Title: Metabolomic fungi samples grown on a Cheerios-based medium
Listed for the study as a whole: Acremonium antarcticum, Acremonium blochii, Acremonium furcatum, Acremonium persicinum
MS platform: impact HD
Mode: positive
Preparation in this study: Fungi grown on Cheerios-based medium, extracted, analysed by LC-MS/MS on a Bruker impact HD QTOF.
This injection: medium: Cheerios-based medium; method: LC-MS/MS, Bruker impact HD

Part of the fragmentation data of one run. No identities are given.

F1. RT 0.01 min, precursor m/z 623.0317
623.0315 : 100
558.0162 : 28
541.0102 : 9
540.0059 : 84
477.9881 : 33
475.9935 : 15
455.9868 : 12
415.9724 : 10
413.9757 : 10
393.9697 : 15
353.9544 : 4
351.9628 : 8
333.9487 : 4
331.9541 : 7
289.9443 : 7
269.9362 : 4

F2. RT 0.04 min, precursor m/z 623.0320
623.0311 : 100
559.0192 : 4
558.0162 : 26
541.0071 : 10
540.0052 : 78
477.9887 : 30
475.9922 : 19
457.9845 : 5
455.9896 : 19
415.9712 : 10
413.9767 : 10
393.9696 : 21
353.9569 : 6
351.9596 : 6
331.9526 : 10
289.9415 : 4
269.9363 : 4
125.9904 : 4

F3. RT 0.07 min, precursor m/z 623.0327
623.0332 : 100
558.0157 : 25
541.0081 : 9
540.0055 : 77
478.9856 : 4
477.9897 : 30
475.9921 : 17
457.9885 : 4
455.9871 : 17
415.9734 : 9
413.9797 : 12
393.9703 : 17
351.9586 : 10
331.9532 : 9
291.9411 : 4
289.9391 : 4

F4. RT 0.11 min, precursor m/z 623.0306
623.0331 : 100
559.0171 : 5
558.0151 : 25
541.0083 : 10
540.0043 : 71
477.9890 : 29
475.9938 : 15
457.9822 : 5
455.9905 : 16
415.9726 : 13
413.9779 : 10
393.9699 : 15
373.9633 : 5
351.9617 : 4
331.9526 : 10
289.9434 : 5
287.9448 : 5
269.9362 : 5

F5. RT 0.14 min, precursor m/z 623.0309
623.0312 : 100
559.0161 : 4
558.0164 : 28
541.0066 : 10
540.0055 : 83
478.9893 : 5
477.9890 : 30
475.9924 : 21
457.9799 : 5
455.9868 : 20
415.9721 : 11
413.9765 : 12
411.9826 : 4
393.9710 : 17
351.9618 : 6
331.9550 : 7
289.9410 : 4
287.9478 : 4

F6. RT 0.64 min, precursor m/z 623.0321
623.0312 : 100
558.0146 : 27
541.0079 : 12
540.0063 : 76
477.9891 : 30
475.9932 : 16
457.9843 : 6
455.9844 : 12
415.9742 : 9
413.9763 : 13
393.9693 : 18
351.9596 : 5
331.9531 : 8
291.9412 : 4
289.9413 : 4

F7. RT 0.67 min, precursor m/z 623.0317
623.0319 : 100
558.0160 : 30
541.0126 : 8
540.0060 : 76
477.9902 : 33
475.9942 : 18
457.9830 : 6
455.9860 : 13
415.9717 : 14
413.9761 : 11
393.9713 : 20
353.9536 : 4
351.9626 : 9
333.9506 : 4
331.9540 : 10
329.9572 : 4
289.9475 : 4
269.9378 : 5

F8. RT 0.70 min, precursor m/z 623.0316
623.0323 : 100
559.0206 : 4
558.0165 : 25
541.0074 : 9
540.0068 : 74
478.9882 : 4
477.9899 : 28
475.9936 : 15
457.9815 : 5
455.9872 : 17
415.9711 : 9
413.9739 : 7
393.9712 : 15
353.9549 : 5
351.9575 : 7
331.9534 : 8
291.9417 : 4
289.9407 : 5

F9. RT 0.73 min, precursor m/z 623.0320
623.0322 : 100
558.0176 : 24
541.0068 : 11
540.0056 : 75
477.9894 : 27
475.9923 : 18
455.9863 : 16
415.9695 : 11
413.9765 : 11
393.9697 : 13
351.9591 : 5
331.9545 : 7
291.9388 : 4
289.9436 : 5
269.9360 : 4

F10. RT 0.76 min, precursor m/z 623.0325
623.0331 : 100
559.0171 : 4
558.0159 : 25
541.0065 : 10
540.0050 : 84
477.9883 : 34
475.9930 : 21
457.9829 : 6
455.9868 : 15
415.9743 : 12
413.9766 : 13
393.9705 : 20
351.9605 : 6
331.9548 : 9
290.9301 : 5
289.9411 : 5

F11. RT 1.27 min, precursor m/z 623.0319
623.0313 : 100
558.0153 : 26
541.0079 : 11
540.0054 : 82
477.9890 : 29
475.9942 : 19
457.9787 : 4
455.9883 : 14
415.9727 : 12
413.9774 : 9
393.9697 : 18
353.9550 : 6
351.9597 : 7
331.9510 : 6
289.9422 : 7
287.9484 : 4
269.9383 : 5

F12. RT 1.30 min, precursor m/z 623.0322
623.0313 : 100
558.0157 : 26
541.0062 : 9
540.0057 : 86
478.9930 : 5
477.9880 : 32
475.9939 : 16
457.9864 : 6
455.9865 : 14
415.9712 : 11
413.9762 : 11
393.9694 : 18
351.9612 : 7
333.9499 : 4
331.9538 : 9
289.9433 : 9
269.9382 : 4
125.9902 : 4

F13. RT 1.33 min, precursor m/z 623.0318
623.0319 : 99
558.0159 : 31
541.0086 : 11
540.0067 : 100
478.9840 : 5
477.9895 : 32
475.9956 : 18
457.9828 : 7
455.9882 : 20
415.9729 : 12
413.9756 : 13
395.9663 : 4
393.9694 : 19
373.9634 : 5
353.9548 : 5
351.9605 : 8
331.9534 : 10
289.9417 : 5

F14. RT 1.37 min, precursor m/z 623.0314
623.0317 : 100
558.0164 : 29
541.0074 : 10
540.0060 : 81
478.9885 : 6
477.9892 : 28
475.9919 : 17
457.9808 : 5
455.9877 : 15
415.9714 : 8
413.9749 : 10
393.9691 : 14
353.9565 : 5
351.9597 : 8
331.9544 : 10
289.9409 : 5
125.9909 : 4

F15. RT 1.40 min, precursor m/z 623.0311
623.0328 : 100
558.0145 : 24
541.0095 : 8
540.0054 : 76
478.9797 : 4
477.9893 : 32
475.9938 : 19
457.9857 : 6
455.9865 : 14
415.9705 : 8
413.9782 : 11
395.9636 : 4
393.9694 : 14
351.9587 : 6
333.9508 : 4
331.9535 : 12
290.9317 : 4
289.9453 : 4

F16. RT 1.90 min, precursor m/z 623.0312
623.0317 : 100
559.0193 : 5
558.0155 : 27
541.0089 : 8
540.0054 : 77
477.9893 : 30
475.9916 : 15
457.9794 : 5
455.9867 : 16
415.9728 : 12
413.9726 : 12
395.9666 : 4
393.9713 : 13
373.9629 : 4
351.9601 : 7
331.9550 : 10
290.9261 : 4
289.9419 : 5

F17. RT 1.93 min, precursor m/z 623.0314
623.0313 : 100
559.0208 : 6
558.0159 : 30
541.0077 : 11
540.0059 : 86
477.9882 : 36
475.9934 : 22
457.9852 : 5
455.9896 : 16
415.9726 : 11
413.9760 : 9
393.9717 : 17
351.9614 : 8
333.9495 : 4
331.9518 : 8
291.9364 : 5
289.9436 : 7
125.9911 : 6

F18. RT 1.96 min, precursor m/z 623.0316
623.0322 : 100
559.0181 : 4
558.0153 : 25
541.0074 : 9
540.0066 : 89
477.9869 : 31
475.9953 : 19
457.9863 : 5
455.9869 : 15
415.9713 : 9
413.9764 : 11
393.9699 : 15
351.9629 : 5
331.9550 : 11
290.9272 : 4
289.9429 : 5
269.9362 : 5
125.9896 : 4

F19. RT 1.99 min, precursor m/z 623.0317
623.0310 : 100
559.0135 : 4
558.0168 : 29
541.0081 : 8
540.0048 : 74
477.9885 : 33
475.9925 : 16
455.9881 : 16
415.9731 : 9
413.9757 : 11
393.9704 : 17
351.9593 : 7
331.9575 : 7
289.9422 : 5
287.9452 : 4

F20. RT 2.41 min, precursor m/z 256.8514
245.1511 : 9
210.1207 : 8
202.1039 : 32
198.0851 : 5
197.0792 : 27
167.0676 : 6
164.1068 : 12
156.0774 : 7
155.0694 : 100
154.0613 : 9
145.0492 : 13
137.0971 : 7
136.1105 : 7
125.0226 : 27
123.1151 : 15
120.0790 : 5
102.0900 : 24
81.0708 : 8

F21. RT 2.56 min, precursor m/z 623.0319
623.0315 : 100
558.0166 : 26
541.0081 : 11
540.0063 : 79
478.9912 : 4
477.9871 : 25
475.9938 : 15
455.9883 : 13
415.9691 : 12
413.9780 : 12
393.9712 : 20
373.9634 : 4
352.9471 : 4
351.9590 : 7
331.9543 : 8
329.9563 : 5
287.9501 : 5
125.9903 : 4

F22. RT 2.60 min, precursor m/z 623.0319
623.0325 : 100
559.0164 : 4
558.0164 : 27
541.0099 : 12
540.0058 : 87
478.9892 : 4
477.9895 : 30
475.9930 : 17
455.9894 : 16
415.9737 : 12
413.9722 : 11
393.9715 : 16
351.9594 : 6
331.9553 : 7
289.9408 : 6
269.9363 : 4

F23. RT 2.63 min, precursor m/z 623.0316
623.0321 : 100
558.0184 : 23
541.0063 : 11
540.0053 : 76
477.9865 : 31
475.9919 : 16
457.9850 : 5
455.9832 : 14
415.9694 : 8
413.9763 : 9
395.9709 : 4
393.9684 : 12
351.9615 : 5
331.9547 : 8
311.9465 : 4
290.9261 : 4
289.9409 : 5
125.9900 : 4

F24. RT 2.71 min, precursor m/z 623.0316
623.0316 : 100
558.0153 : 30
541.0080 : 12
540.0057 : 76
478.9918 : 4
477.9876 : 30
475.9902 : 18
457.9848 : 5
455.9874 : 15
415.9716 : 8
413.9775 : 12
393.9706 : 16
353.9536 : 4
351.9578 : 9
331.9532 : 10
289.9391 : 4

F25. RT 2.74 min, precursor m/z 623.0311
623.0324 : 100
559.0218 : 3
558.0159 : 29
541.0099 : 11
540.0051 : 80
477.9899 : 37
475.9916 : 19
457.9815 : 6
455.9870 : 16
415.9739 : 11
413.9756 : 9
393.9701 : 14
353.9539 : 4
351.9603 : 6
333.9460 : 4
331.9509 : 10
289.9450 : 4

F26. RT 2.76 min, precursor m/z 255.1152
255.1128 : 100
237.1020 : 5
227.1202 : 5
213.0614 : 5
195.0646 : 11
190.0488 : 5
179.1078 : 7
149.0966 : 7
139.0728 : 9
137.0964 : 12
137.0629 : 5
123.0796 : 11
121.1019 : 5
119.0837 : 8
109.0999 : 5
109.0650 : 5
107.0832 : 6
105.0676 : 6

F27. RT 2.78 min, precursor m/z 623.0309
623.0310 : 100
559.0256 : 4
558.0163 : 26
541.0091 : 12
540.0065 : 78
478.9906 : 4
477.9892 : 29
475.9938 : 15
457.9846 : 7
455.9863 : 14
415.9737 : 15
413.9764 : 11
393.9700 : 22
353.9560 : 6
351.9589 : 7
331.9554 : 10
289.9440 : 7
125.9904 : 4

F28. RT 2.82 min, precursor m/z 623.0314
623.0327 : 100
558.0175 : 26
541.0071 : 8
540.0058 : 75
477.9890 : 31
475.9930 : 13
457.9847 : 4
455.9854 : 14
415.9734 : 12
413.9779 : 9
393.9703 : 16
373.9651 : 4
353.9572 : 5
351.9608 : 7
337.1113 : 6
331.9533 : 11
329.9552 : 4
289.9437 : 7

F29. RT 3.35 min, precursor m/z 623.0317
623.0321 : 100
558.0159 : 24
541.0089 : 8
540.0064 : 84
478.9844 : 4
477.9895 : 28
475.9942 : 20
457.9883 : 5
455.9868 : 15
415.9706 : 11
413.9756 : 11
393.9705 : 15
373.9635 : 4
351.9621 : 4
333.9458 : 4
331.9561 : 7
289.9422 : 5

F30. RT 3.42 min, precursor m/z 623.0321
623.0330 : 100
558.0148 : 24
541.0092 : 9
540.0062 : 79
477.9865 : 28
475.9956 : 16
455.9896 : 14
415.9726 : 10
413.9797 : 7
393.9685 : 17
351.9591 : 6
331.9537 : 7
323.1485 : 6
296.1488 : 7
295.1445 : 38
289.9443 : 5
267.1500 : 7
120.0803 : 12

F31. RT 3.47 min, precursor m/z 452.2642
452.2643 : 73
297.0182 : 9
293.2112 : 5
281.1325 : 5
267.1200 : 8
233.0920 : 5
223.0928 : 6
211.1312 : 12
210.1498 : 5
209.0770 : 9
193.1256 : 8
157.1208 : 16
147.1178 : 7
139.1111 : 23
124.0384 : 100
123.0785 : 8
97.0640 : 6
95.0847 : 8

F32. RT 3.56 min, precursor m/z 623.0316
623.0303 : 100
558.0154 : 23
541.0093 : 10
540.0042 : 79
520.1436 : 5
477.9885 : 32
475.9934 : 16
457.9820 : 6
455.9891 : 12
415.9722 : 6
413.9753 : 9
393.9697 : 11
351.9593 : 4
331.9537 : 9
289.9412 : 6
287.9482 : 4

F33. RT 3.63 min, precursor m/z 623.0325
623.0317 : 100
558.0162 : 29
541.0080 : 9
540.0067 : 77
477.9882 : 34
475.9939 : 18
457.9828 : 7
455.9854 : 13
415.9720 : 19
413.9772 : 12
393.9711 : 18
353.9501 : 4
351.9624 : 5
331.9542 : 9
323.1460 : 5
289.9449 : 5

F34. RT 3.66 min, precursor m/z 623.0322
623.0306 : 100
558.0157 : 27
541.0051 : 8
540.0057 : 76
478.9879 : 4
477.9886 : 30
475.9929 : 16
457.9848 : 4
455.9871 : 16
415.9713 : 13
413.9770 : 8
393.9719 : 18
353.9564 : 6
351.9589 : 6
331.9531 : 9
289.9434 : 5

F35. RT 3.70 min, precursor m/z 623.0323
623.0330 : 100
558.0184 : 24
541.0094 : 8
540.0055 : 80
477.9895 : 26
475.9915 : 18
455.9891 : 13
415.9724 : 10
413.9780 : 7
393.9689 : 13
353.9545 : 4
351.9562 : 5
349.9627 : 4
331.9543 : 8
329.9566 : 5
324.1358 : 4
289.9417 : 6
287.9487 : 4

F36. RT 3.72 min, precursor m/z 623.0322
623.0330 : 100
558.0148 : 26
541.0057 : 9
540.0063 : 75
478.9914 : 5
477.9874 : 28
475.9930 : 14
457.9833 : 3
455.9855 : 11
415.9745 : 9
413.9781 : 11
393.9696 : 15
331.9525 : 6
329.9599 : 5
311.9486 : 4
289.9439 : 4

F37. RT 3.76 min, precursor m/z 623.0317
623.0319 : 100
559.0189 : 4
558.0164 : 19
541.0123 : 8
540.0066 : 78
477.9885 : 33
475.9924 : 15
455.9876 : 14
416.9568 : 4
415.9716 : 14
413.9776 : 10
395.9660 : 4
393.9671 : 15
365.1938 : 22
351.9595 : 6
331.9518 : 6
329.9573 : 4
289.9413 : 4

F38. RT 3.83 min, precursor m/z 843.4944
843.4948 : 100
747.4466 : 1
746.4320 : 1
729.4390 : 3
728.4305 : 7
620.3483 : 1
619.3447 : 2
520.3135 : 1
456.2678 : 1
455.2133 : 1
452.2978 : 1
451.2925 : 2
237.1063 : 1
223.0926 : 1
209.0762 : 1
197.0784 : 1
181.0854 : 1
123.0412 : 1

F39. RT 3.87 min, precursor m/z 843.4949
843.4949 : 100
746.4489 : 2
735.4401 : 2
734.4446 : 4
730.4348 : 1
729.4341 : 3
728.4320 : 8
716.4323 : 2
620.3431 : 1
619.3425 : 3
608.3444 : 1
607.3445 : 1
520.3145 : 1
452.2955 : 2
451.2905 : 2
419.2054 : 1
209.0784 : 1
197.0766 : 1

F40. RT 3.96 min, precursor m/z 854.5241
495.2632 : 2
472.2903 : 3
471.2897 : 31
470.2856 : 100
468.3004 : 2
467.2909 : 2
459.2174 : 2
452.2789 : 2
344.1892 : 3
343.1870 : 11
255.1192 : 2
245.1198 : 2
244.1171 : 23
216.1214 : 5
197.0772 : 2
137.0566 : 3
101.1156 : 2
100.1114 : 25

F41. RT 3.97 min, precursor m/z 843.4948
843.4937 : 100
734.4290 : 5
733.4343 : 22
732.4235 : 68
716.4249 : 4
715.4222 : 12
714.4155 : 29
606.3320 : 7
605.3271 : 32
456.3136 : 3
438.2776 : 3
437.2722 : 5
381.2214 : 3
253.1033 : 3
193.0802 : 3
137.0552 : 3
123.0809 : 3
100.1114 : 3

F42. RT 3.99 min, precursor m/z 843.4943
843.4965 : 100
734.4297 : 6
733.4288 : 24
732.4292 : 54
715.4238 : 12
714.4153 : 26
606.3346 : 7
605.3261 : 27
455.2285 : 3
427.2223 : 3
381.2094 : 8
353.0793 : 6
296.1633 : 5
255.1166 : 4
254.1494 : 5
197.0785 : 5
181.0818 : 4
169.0944 : 4

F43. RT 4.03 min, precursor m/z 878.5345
875.4586 : 8
859.4854 : 7
737.4714 : 7
609.3510 : 5
459.2169 : 7
443.2286 : 6
387.1971 : 5
385.1854 : 5
271.1822 : 21
270.1818 : 100
256.1665 : 12
197.0780 : 9
123.0813 : 6
123.0406 : 5
115.0845 : 5
101.1169 : 7
100.1114 : 39
99.0436 : 5

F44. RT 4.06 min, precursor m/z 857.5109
857.5104 : 100
749.4523 : 1
748.4473 : 5
747.4443 : 23
746.4419 : 55
730.4377 : 2
729.4353 : 10
728.4313 : 25
621.3469 : 2
620.3440 : 8
619.3425 : 23
601.3344 : 1
473.2763 : 1
453.2996 : 2
452.2921 : 3
451.2913 : 3
324.1912 : 1
100.1112 : 1

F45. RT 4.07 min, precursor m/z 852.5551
747.4444 : 4
746.4421 : 47
729.4323 : 2
728.4323 : 24
706.4535 : 1
620.3460 : 1
619.3429 : 18
453.2988 : 4
452.2944 : 25
451.2918 : 100
383.2642 : 1
325.1962 : 2
324.1920 : 12
297.2000 : 1
296.1964 : 10
197.1282 : 1
100.1116 : 7
72.0806 : 2

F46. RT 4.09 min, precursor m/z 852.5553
747.4451 : 3
746.4430 : 43
729.4384 : 2
728.4327 : 21
706.4494 : 2
620.3467 : 1
619.3430 : 18
453.2977 : 4
452.2949 : 27
451.2915 : 100
325.1949 : 2
324.1919 : 12
297.1982 : 2
296.1969 : 10
197.1273 : 1
101.1146 : 1
100.1116 : 7
72.0809 : 2

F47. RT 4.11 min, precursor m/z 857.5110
857.5114 : 100
749.4494 : 1
748.4478 : 5
747.4458 : 23
746.4424 : 53
730.4374 : 2
729.4351 : 11
728.4323 : 27
621.3478 : 2
620.3456 : 9
619.3423 : 25
473.2715 : 1
453.2962 : 2
452.2951 : 5
451.2910 : 6
324.1924 : 1
296.1962 : 2
100.1114 : 2

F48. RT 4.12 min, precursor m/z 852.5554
747.4440 : 5
746.4427 : 54
729.4321 : 2
728.4321 : 26
706.4466 : 2
620.3445 : 2
619.3416 : 21
512.3436 : 1
453.2992 : 5
452.2945 : 27
451.2923 : 100
383.2675 : 2
325.1968 : 3
324.1913 : 15
297.1998 : 2
296.1970 : 12
100.1115 : 10
72.0807 : 3

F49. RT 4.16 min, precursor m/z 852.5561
747.4243 : 10
746.4426 : 66
729.4288 : 6
728.4306 : 36
620.3391 : 5
619.3434 : 27
455.3303 : 4
454.3280 : 18
453.2806 : 17
452.2805 : 58
451.2915 : 100
324.1918 : 14
296.1974 : 11
256.1608 : 4
195.0979 : 4
137.0576 : 4
100.1115 : 30
72.0800 : 5

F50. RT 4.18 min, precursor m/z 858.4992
858.4978 : 100
856.4954 : 8
855.4904 : 7
749.4309 : 7
748.4299 : 20
747.4288 : 51
746.4417 : 13
731.4246 : 3
730.4235 : 8
729.4177 : 20
728.4399 : 5
621.3247 : 5
620.3271 : 19
619.3395 : 5
137.0556 : 3
123.0818 : 3
123.0404 : 3
100.1116 : 3

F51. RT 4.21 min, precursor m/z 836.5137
585.2545 : 6
584.2500 : 16
454.2813 : 3
453.2801 : 34
452.2762 : 100
451.2917 : 14
435.2926 : 2
383.2618 : 3
325.1756 : 12
297.1795 : 6
296.1948 : 3
256.1648 : 5
255.1210 : 2
227.1745 : 2
181.0842 : 2
101.1147 : 3
100.1116 : 46
72.0810 : 4

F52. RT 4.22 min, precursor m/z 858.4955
858.4956 : 37
856.4958 : 7
855.4977 : 15
748.4337 : 8
747.4308 : 22
729.4153 : 10
620.3271 : 9
586.2573 : 8
585.2525 : 36
584.2488 : 100
409.1546 : 6
267.1233 : 7
256.1652 : 11
255.1173 : 10
237.1070 : 8
195.1005 : 7
181.0834 : 7
123.0433 : 6

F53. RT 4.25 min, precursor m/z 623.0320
623.0319 : 100
559.0181 : 3
558.0177 : 21
541.0095 : 10
540.0065 : 76
478.9891 : 3
477.9898 : 27
475.9925 : 12
457.9864 : 4
455.9881 : 12
416.9574 : 4
415.9720 : 11
413.9775 : 10
393.9698 : 15
351.9575 : 5
331.9576 : 7
289.9466 : 3
97.0644 : 4

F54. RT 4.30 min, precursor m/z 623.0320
623.0328 : 100
558.0192 : 28
541.0078 : 10
540.0056 : 69
478.9868 : 3
477.9897 : 25
475.9904 : 14
455.9882 : 13
415.9749 : 13
413.9776 : 9
395.9683 : 4
393.9725 : 14
351.9605 : 4
331.9526 : 8
290.9240 : 3
289.9452 : 4
269.9321 : 4
181.0840 : 3

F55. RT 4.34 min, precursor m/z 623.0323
623.0328 : 100
558.0165 : 27
541.0068 : 8
540.0073 : 95
477.9882 : 26
475.9928 : 19
457.9862 : 5
455.9883 : 19
415.9715 : 10
413.9761 : 9
393.9705 : 15
353.9556 : 4
351.9618 : 8
331.9547 : 11
329.9548 : 5
269.9368 : 5
221.0793 : 5
123.0411 : 5

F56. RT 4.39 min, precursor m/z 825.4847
825.4854 : 100
805.5093 : 1
798.4886 : 1
797.4926 : 1
742.4446 : 1
568.2566 : 1
421.2371 : 1
398.2411 : 1
256.1658 : 1
123.0408 : 1

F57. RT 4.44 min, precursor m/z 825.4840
825.4819 : 9
435.7324 : 5
398.2425 : 10
376.2576 : 3
319.3047 : 23
318.2997 : 100
302.3028 : 3
300.2900 : 10
282.2803 : 6
223.0892 : 3
209.0738 : 3
197.0811 : 3
181.0808 : 4
179.0725 : 4
123.0791 : 6
123.0403 : 6
113.0591 : 5
99.0485 : 3

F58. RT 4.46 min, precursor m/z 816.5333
816.5295 : 20
689.4325 : 13
561.3787 : 22
459.2211 : 13
450.3030 : 14
383.2689 : 16
367.2347 : 12
329.1575 : 12
319.3057 : 22
318.3014 : 100
300.2862 : 15
256.1643 : 82
223.0922 : 12
209.0782 : 10
195.0993 : 11
137.0565 : 18
123.0415 : 13
100.1103 : 37

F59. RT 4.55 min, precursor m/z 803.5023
803.5029 : 75
691.4207 : 5
690.4177 : 13
677.4067 : 10
676.4032 : 25
549.3484 : 18
548.3450 : 49
435.2592 : 14
421.2442 : 16
393.2496 : 6
383.2655 : 15
370.2516 : 5
369.2498 : 18
257.1688 : 14
256.1653 : 100
227.1749 : 7
213.1604 : 7
100.1116 : 41

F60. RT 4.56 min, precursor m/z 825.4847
825.4845 : 100
798.4944 : 1
797.4894 : 1
618.3570 : 1
504.2757 : 1
421.2282 : 1
